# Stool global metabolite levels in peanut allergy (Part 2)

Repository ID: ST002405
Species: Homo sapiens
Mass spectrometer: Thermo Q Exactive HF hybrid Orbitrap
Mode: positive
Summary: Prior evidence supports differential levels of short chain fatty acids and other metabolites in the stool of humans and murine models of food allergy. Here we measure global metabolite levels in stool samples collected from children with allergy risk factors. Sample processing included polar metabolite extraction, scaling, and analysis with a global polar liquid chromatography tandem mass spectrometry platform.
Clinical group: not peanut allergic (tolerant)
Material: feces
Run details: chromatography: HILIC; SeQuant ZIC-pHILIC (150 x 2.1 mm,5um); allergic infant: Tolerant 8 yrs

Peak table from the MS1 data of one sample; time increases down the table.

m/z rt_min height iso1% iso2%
248.114 11.12 1.6e5 - -
322.178 11.12 1.4e5 - -
230.113 11.12 1.2e5 - -
273.109 11.15 3.5e5 - -
90.071 11.15 2.0e5 - -
131.082 11.15 1.4e5 - -
171.150 11.15 1.4e5 - -
369.098 11.15 1.3e5 - -
218.103 11.15 1.3e5 - -
347.202 11.15 1.2e5 - -
88.076 11.15 1.2e5 - -
107.050 11.15 1.1e5 - -
90.040 11.17 3.3e5 - -
273.107 11.17 2.9e5 - -
86.097 11.19 4.4e5 - -
302.173 11.19 1.1e5 - -
276.146 11.21 1.5e5 - -
218.103 11.21 1.3e5 - -
294.117 11.21 9.9e4 - -
129.066 11.23 5.1e5 - -
134.082 11.23 5.0e5 - -
317.195 11.23 2.3e5 13 -
230.097 11.23 1.5e5 - -
302.169 11.23 1.1e5 - -
90.071 11.25 2.8e5 - -
131.082 11.25 1.3e5 - -
369.094 11.25 1.2e5 - -
317.191 11.27 2.1e5 14 -
148.093 11.27 1.6e5 - -
208.118 11.27 1.2e5 - -
103.124 11.30 4.2e5 - -
261.143 11.30 3.3e5 12 -
261.146 11.30 3.2e5 13 -
229.130 11.30 3.2e5 - -
260.078 11.30 2.9e5 - -
342.141 11.30 2.2e5 - -
230.095 11.30 1.4e5 - -
218.149 11.30 1.4e5 - -
241.083 11.30 1.2e5 - -
117.066 11.30 1.1e5 - -
170.043 11.30 1.1e5 - -
496.302 11.32 3.5e5 - -
269.151 11.32 3.4e5 - -
260.075 11.32 3.1e5 - -
210.043 11.32 2.3e5 - -
245.204 11.32 2.2e5 - -
214.070 11.32 1.8e5 - -
218.109 11.32 1.7e5 - -
148.028 11.32 1.7e5 - -
224.056 11.32 1.4e5 - -
182.045 11.32 1.3e5 - -
192.033 11.32 1.1e5 - -
240.088 11.32 1.0e5 - -
295.097 11.32 1.0e5 - -
279.120 11.34 1.9e5 - -
224.054 11.34 1.5e5 - -
176.103 11.34 1.1e5 - -
269.148 11.37 4.4e5 12 -
279.117 11.37 3.0e5 - -
240.143 11.37 2.6e5 - -
192.087 11.37 2.4e5 - -
258.157 11.37 1.6e5 - -
214.071 11.37 1.5e5 - -
273.143 11.37 1.3e5 - -
144.066 11.37 1.3e5 - -
241.081 11.37 1.1e5 - -
291.156 11.39 6.8e5 12 -
203.103 11.39 4.5e5 - -
210.044 11.39 2.4e5 - -
214.091 11.39 2.0e5 - -
194.103 11.39 1.5e5 - -
218.151 11.39 1.5e5 - -
106.087 11.39 1.2e5 - -
255.096 11.39 1.1e5 - -
273.146 11.39 1.1e5 - -
160.134 11.41 6.1e5 - -
146.118 11.41 5.2e5 - -
222.098 11.41 3.7e5 - -
146.981 11.41 1.7e5 - -
84.081 11.41 1.0e5 - -
291.154 11.43 5.2e5 15 -
190.023 11.43 2.3e5 - -
220.081 11.43 1.8e5 - -
147.108 11.43 1.1e5 - -
255.099 11.43 1.0e5 - -
154.050 11.45 1.6e5 - -
258.155 11.45 1.5e5 - -
206.067 11.45 1.1e5 - -
171.149 11.50 6.1e5 - -
164.067 11.50 5.1e5 - -
213.099 11.50 4.5e5 - -
203.103 11.50 2.0e5 - -
256.091 11.50 1.4e5 - -
129.103 11.50 1.4e5 - -
220.118 11.50 1.2e5 - -
180.045 11.50 1.0e5 - -
261.109 11.50 1.0e5 - -
130.087 11.52 6.7e5 - -
196.082 11.52 4.1e5 - -
274.141 11.52 3.7e5 - -
169.059 11.52 3.0e5 - -
253.117 11.52 2.5e5 - -
120.102 11.52 1.4e5 - -
154.050 11.52 1.4e5 - -
148.074 11.52 1.3e5 - -
261.107 11.52 1.3e5 - -
267.099 11.52 1.2e5 - -
159.066 11.52 1.2e5 - -
316.189 11.52 1.0e5 - -
219.098 11.54 1.1e5 - -
139.018 11.56 5.7e5 - -
144.983 11.56 5.4e5 - -
84.081 11.56 2.6e5 - -
189.076 11.56 1.7e5 - -
120.102 11.56 1.6e5 - -
277.138 11.56 1.6e5 - -
189.169 11.56 1.5e5 - -
147.044 11.56 1.2e5 - -
147.108 11.56 1.2e5 - -
267.096 11.56 1.2e5 - -
308.143 11.56 1.1e5 - -
190.107 11.58 4.8e5 7 -
290.136 11.58 2.0e5 - -
277.141 11.58 1.7e5 - -
253.119 11.58 1.7e5 - -
160.097 11.58 1.6e5 - -
159.065 11.58 1.2e5 - -
184.108 11.60 4.0e5 - -
172.097 11.60 3.2e5 - -
90.092 11.60 2.0e5 - -
329.169 11.60 1.5e5 - -
173.093 11.60 1.1e5 - -
234.076 11.63 2.1e5 - -
225.185 11.63 1.5e5 - -
225.063 11.63 1.4e5 - -
282.157 11.63 1.1e5 - -
156.066 11.66 3.1e5 - -
192.024 11.66 2.2e5 - -
169.134 11.66 2.2e5 - -
290.133 11.66 2.1e5 - -
163.133 11.66 2.0e5 - -
214.091 11.66 1.8e5 - -
162.113 11.66 1.6e5 - -
74.097 11.66 1.5e5 - -
276.120 11.66 1.5e5 - -
229.130 11.66 1.4e5 - -
132.077 11.66 1.1e5 - -
301.152 11.66 1.1e5 - -
202.228 11.66 1.0e5 - -
171.077 11.68 4.6e5 - -
274.138 11.68 3.4e5 15 18
289.186 11.68 3.0e5 20 -
152.128 11.68 2.8e5 - -
170.590 11.68 2.4e5 - -
300.340 11.68 2.3e5 - -
220.082 11.68 1.8e5 - -
319.197 11.68 1.7e5 - -
301.149 11.68 1.4e5 - -
248.058 11.68 1.2e5 - -
258.110 11.68 1.1e5 - -
303.176 11.68 1.1e5 - -
133.061 11.68 1.0e5 - -
244.167 11.68 1.0e5 - -
291.120 11.71 3.3e5 23 -
291.117 11.71 3.2e5 23 -
276.118 11.71 2.6e5 - -
365.107 11.71 1.8e5 - -
132.077 11.71 1.8e5 - -
147.996 11.71 1.7e5 - -
278.122 11.71 1.3e5 - -
158.081 11.71 1.2e5 - -
147.666 11.71 1.2e5 - -
158.045 11.71 1.1e5 - -
149.058 11.73 5.0e5 - -
266.104 11.73 3.0e5 - -
117.066 11.73 2.9e5 - -
289.188 11.73 2.5e5 - -
257.151 11.73 2.3e5 - -
147.995 11.73 1.8e5 - -
118.063 11.73 1.5e5 - -
148.488 11.73 1.4e5 - -
147.635 11.73 1.3e5 - -
295.112 11.73 1.2e5 - -
118.109 11.73 1.1e5 - -
288.120 11.73 1.0e5 - -
266.107 11.76 3.3e5 - -
147.633 11.76 2.1e5 - -
148.490 11.76 1.8e5 - -
234.135 11.76 1.3e5 - -
293.082 11.76 1.1e5 - -
130.024 11.76 1.1e5 - -
365.104 11.79 2.3e5 - -
148.126 11.79 1.6e5 - -
278.125 11.79 1.2e5 - -
351.174 11.79 1.2e5 - -
131.034 11.79 1.1e5 - -
203.114 11.81 5.0e5 - -
118.109 11.81 4.8e5 - -
134.082 11.81 4.5e5 - -
173.056 11.81 3.6e5 - -
